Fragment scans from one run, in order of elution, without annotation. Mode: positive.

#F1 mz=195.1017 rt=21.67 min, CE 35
180.0746/100
165.1687/9
164.1202/11
163.1602/8
150.0811/5
138.1811/11
135.1063/4

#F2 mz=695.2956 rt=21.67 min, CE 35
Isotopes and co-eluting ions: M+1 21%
677.1589/100
663.3245/13
645.2372/30
635.1810/5
520.1107/7
506.1648/7

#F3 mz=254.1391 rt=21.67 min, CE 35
246.0179/5
239.2405/16
237.0795/16
236.1493/100
232.1354/6
231.1903/7
219.1252/10
212.7910/35
210.9204/6
210.2033/11
209.0919/33
208.1631/14
198.0895/4
195.1145/6
194.1668/9
190.2106/19
189.2123/9
182.0545/6
174.0676/8
172.0877/5
152.0682/6
150.9373/12
149.9473/4
125.0462/7
111.9348/5

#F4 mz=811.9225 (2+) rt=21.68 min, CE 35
1223.5908/7
1222.6472/4
1166.5164/13
1165.5398/11
1164.5112/5
1067.4476/5
1066.5374/4
794.1883/14
789.0070/24
737.9778/25
737.1798/100
728.3237/5
723.3204/14
681.4839/13
680.7370/45
680.0159/11
667.0464/7
666.2230/5

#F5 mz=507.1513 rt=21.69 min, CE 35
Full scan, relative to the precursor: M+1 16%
490.9262/12
489.2885/100
488.4226/16
484.7232/17
475.2298/9
472.3695/8
471.3360/34
466.1623/5
465.3473/8
453.1910/13
448.1551/6
438.9647/4
431.7476/8
417.3019/5
413.2027/5
386.2193/7
376.1040/17
374.3062/7
368.1946/7
361.3870/5
345.2773/12
341.8029/7
327.2303/7
315.2532/4
306.1035/5
274.3143/4
273.1874/14
265.1944/11
261.0486/7
234.1152/4
233.0085/8
223.1364/6
196.0075/18

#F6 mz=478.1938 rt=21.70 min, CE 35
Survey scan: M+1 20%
460.1982/4
195.1316/100
180.1746/4
165.1385/5

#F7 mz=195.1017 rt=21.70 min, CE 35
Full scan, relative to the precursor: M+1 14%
180.0784/100
165.1107/8
164.0419/9
163.0864/7
150.1526/4
138.0398/28
135.1267/5

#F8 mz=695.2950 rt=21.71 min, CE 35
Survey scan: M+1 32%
677.1603/100
663.3030/11
659.1729/8
645.2031/33
641.4404/4
627.2452/7
538.3887/5
533.3829/4
520.0869/13
499.3561/6
293.3263/8
222.1123/12

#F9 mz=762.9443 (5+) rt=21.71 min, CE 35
1197.6989/4
1194.6486/9
1194.0156/7
1192.1947/4
1188.3809/8
1161.2966/6
1160.4203/10
1154.8665/5
927.7007/9
927.0533/7
925.3688/8
924.4195/100
920.1609/38
919.5456/12
917.2894/15
916.1376/6
915.3598/9
913.5090/6
912.8456/4
899.7617/8
899.1340/9
896.1538/23
892.1812/4
891.5218/10
739.6671/5
736.1282/6
734.1547/8
623.0966/5

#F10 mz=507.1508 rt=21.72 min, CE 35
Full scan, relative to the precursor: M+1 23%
489.2984/100
488.3605/26
484.4725/16
475.5295/10
471.2791/51
470.0738/14
466.7685/10
459.0452/11
453.0555/16
441.3393/6
435.4673/11
432.1679/5
425.7752/19
424.3707/6
399.1548/5
396.2316/7
394.9569/8
386.4006/10
375.2753/5
368.3253/7
361.1107/7
359.3353/9
352.8407/15
345.2939/9
327.3661/8
326.2817/6
325.0804/27
317.2824/5
313.2944/7
299.3718/10
291.1997/17
270.9827/6
265.0854/17
195.1017/12
165.2106/8
163.1057/15

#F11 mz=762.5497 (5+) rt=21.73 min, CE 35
1197.4535/6
1194.5325/12
1193.6512/5
1188.6324/4
1160.5350/18
1155.0400/8
927.2051/16
924.3362/100
919.9185/40
917.2111/10
915.8727/8
912.9750/6
908.6678/5
899.4756/16
896.0624/25
895.3811/5
891.8420/10
888.7239/5
887.3828/5
739.6450/7
735.9991/4
734.0616/13
732.9631/6

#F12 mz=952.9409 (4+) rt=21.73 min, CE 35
1232.0530/100
1226.7632/8
1226.0533/15
1223.0784/4
1198.9945/12
1194.4921/22
1193.7729/8
1188.2405/5
924.3089/32
919.9608/14
917.2560/7
915.3259/5
912.6420/4

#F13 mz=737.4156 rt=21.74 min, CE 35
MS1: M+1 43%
720.3998/36
719.4290/21
559.2900/39
541.3668/16
502.2829/48
485.3275/25
307.2297/100
250.1877/5
236.1404/91
235.1889/8

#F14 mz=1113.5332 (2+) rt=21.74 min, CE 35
1769.5760/5
1722.4304/10
1606.6946/5
1560.5764/22
1559.4557/5
1428.4768/5
1266.5485/14
1083.2048/9
1047.1455/29
1044.4092/10
1032.4313/7
1031.7354/17
966.0125/16
960.3688/5
951.2212/5
885.0808/100
855.1294/19
804.2261/37
803.5691/11
774.4531/22
773.8105/19
744.0252/5
738.0210/5
666.3983/20
606.3073/9
604.4703/6
504.4271/9

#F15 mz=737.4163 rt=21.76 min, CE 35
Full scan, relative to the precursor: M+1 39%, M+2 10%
720.4561/38
719.5782/28
559.4206/50
541.3203/16
502.3823/48
485.3105/25
307.2133/100
250.2161/5
236.2587/73

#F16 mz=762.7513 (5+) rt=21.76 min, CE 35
1198.0050/4
1197.2229/5
1194.8022/7
1194.1149/7
1188.3069/11
1182.6135/5
1161.1871/6
1160.4338/27
1156.5281/5
1122.7791/4
927.7898/6
927.0193/15
925.5142/6
924.8140/34
924.2067/100
920.1978/56
919.5746/13
917.4401/10
916.4192/6
915.4905/16
912.9314/10
899.6833/23
898.9653/7
896.9118/4
896.0936/32
894.8071/5
891.7114/9
887.5778/9
884.3951/4
739.6707/8
736.1054/8
734.3024/11
717.1333/4

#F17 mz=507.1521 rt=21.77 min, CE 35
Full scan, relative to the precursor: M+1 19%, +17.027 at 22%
497.9947/50
492.0526/11
488.9827/100
477.4317/10
475.0125/10
471.2319/54
463.1547/11
453.4072/8
447.4581/7
446.7782/41
441.5206/14
434.4953/44
426.9626/22
425.2426/10
421.1738/9
417.0925/12
416.0624/18
397.2406/17
368.2125/15
361.2718/36
360.2342/17
354.0851/12
349.3482/8
331.0822/20
326.3247/27
323.7578/9
321.3505/25
307.7211/22
275.0729/13
263.1615/20
261.3177/33
247.2456/7
207.1945/8
196.2105/15
173.1001/7
160.9613/7

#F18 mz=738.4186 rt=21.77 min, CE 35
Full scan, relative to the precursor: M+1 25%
721.3764/38
720.4254/36
719.3961/8
560.3239/27
559.3631/34
542.3702/11
541.3433/12
503.3995/25
502.3145/41
486.2955/20
485.3297/20
308.1779/40
307.2177/100
237.2738/24
236.2005/83

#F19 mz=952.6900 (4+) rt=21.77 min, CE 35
1233.3733/5
1232.4117/100
1231.6152/57
1226.9700/7
1226.0278/20
1222.6547/5
1199.1595/10
1198.5210/5
1195.0750/9
1194.3916/27
1193.6456/6
1189.3435/4
1188.5485/8
1183.6365/4
1182.6143/5
1160.6619/10
924.4212/42
919.9821/22
917.7750/6
916.0007/9

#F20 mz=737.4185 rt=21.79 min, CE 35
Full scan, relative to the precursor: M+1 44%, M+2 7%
720.3760/45
719.4536/20
559.3637/50
541.5093/18
502.3324/52
485.1971/25
307.1945/100
250.2477/5
236.2124/83
235.2585/7

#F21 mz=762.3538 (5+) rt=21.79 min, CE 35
1197.4490/6
1194.2570/15
1160.8785/12
1160.0784/7
1156.7673/5
1154.4332/5
927.0830/8
924.3835/100
919.9915/38
917.3501/17
915.6340/11
912.8599/6
899.4200/11
896.4280/10
895.7433/13
891.6281/5
888.9416/5
736.3212/4
734.0503/9

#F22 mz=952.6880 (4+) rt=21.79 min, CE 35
1232.1609/100
1231.4768/22
1226.1719/24
1198.9440/13
1194.4313/27
1193.7820/5
1188.4810/6
1160.4628/9
1155.3618/4
924.3163/47
919.9780/20
917.0440/6

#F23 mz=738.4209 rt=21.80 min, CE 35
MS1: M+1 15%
721.3522/39
720.4605/41
719.4383/7
560.3647/36
559.3511/30
542.4050/13
541.5286/14
503.3673/29
502.3315/34
486.2859/21
485.1785/22
308.2053/44
307.2313/100
250.1147/6
237.1411/31
236.1311/90

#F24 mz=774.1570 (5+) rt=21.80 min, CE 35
1194.0890/12
938.4753/46
933.9676/99
929.6901/21
927.1357/6
926.4861/5
924.7281/100
920.2122/4
910.1644/5
906.0905/6
905.3837/6
895.9431/5
747.3378/15
744.0181/5
741.8184/6

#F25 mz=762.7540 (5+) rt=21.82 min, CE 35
1197.4463/6
1194.2676/13
1160.9252/5
1160.2019/12
1154.8629/4
927.6627/5
926.9863/6
924.4367/100
920.5272/13
919.8542/27
917.3343/13
915.3983/12
912.8087/5
899.4982/19
896.7305/4
895.9709/23
891.2842/6
866.2047/4
739.4850/8
735.9372/5
734.0183/8
732.5932/5

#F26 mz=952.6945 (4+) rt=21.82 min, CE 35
1235.9449/7
1233.3381/5
1232.3158/100
1231.6838/74
1227.0814/4
1226.2400/25
1220.3820/8
1199.1848/19
1194.6240/26
1193.9526/23
1192.9170/5
1188.2312/12
1182.5706/6
1179.9241/6
1160.3295/6
1154.8367/5
924.2806/55
919.9124/28
917.4441/9
915.6054/11
913.0032/5
896.1015/7

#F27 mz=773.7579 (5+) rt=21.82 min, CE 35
1194.6262/11
1193.9880/10
938.4463/39
933.9941/100
929.8790/22
929.2723/13
926.9433/7
924.8276/97
923.9753/10
920.3286/5
910.1001/5
905.6691/13
901.3867/6
895.8362/9
891.3071/5
751.0312/5
747.4653/17
743.9952/5
741.9985/7

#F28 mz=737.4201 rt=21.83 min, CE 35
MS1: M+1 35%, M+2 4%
720.4071/39
719.4350/19
559.3524/42
541.3558/15
502.3245/47
485.2526/23
307.2729/100
250.0932/5
236.1382/85
235.1340/8

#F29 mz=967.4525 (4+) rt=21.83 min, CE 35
1255.3336/4
1251.4500/100
1250.6709/60
1245.6415/20
1244.8109/14
1242.0225/7
1239.8230/6
1239.1731/5
1233.1697/27
1232.4139/24
1227.5964/5
1226.5704/4
1213.7126/19
1212.9744/13
1208.2881/6
1207.4263/7
1201.7106/9
1199.4336/5
1194.8646/7
1193.9220/16
1188.3737/7
1175.5692/5
1160.8148/6
1156.5549/4
938.8134/36
938.0472/15
934.1526/44
931.5830/6
929.6461/11
927.3149/7
925.5630/6
924.8345/7
910.0912/5

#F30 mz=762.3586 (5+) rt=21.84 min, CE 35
1197.6162/10
1194.7145/8
1193.8645/8
1188.1233/4
1182.6855/5
1161.1140/9
1160.4197/9
927.0961/13
924.3815/100
920.0005/42
917.7516/6
916.9894/8
915.6931/10
899.3770/8
896.0012/18
891.9067/13
887.4659/5
870.8235/4
739.2602/4
732.8018/7

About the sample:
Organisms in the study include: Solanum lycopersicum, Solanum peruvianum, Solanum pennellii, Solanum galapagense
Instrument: LTQ-FT (Thermo Fisher Scientific)
Run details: cultivar: LA0372; tissue: fruit; organism: Solanum peruvianum
Study: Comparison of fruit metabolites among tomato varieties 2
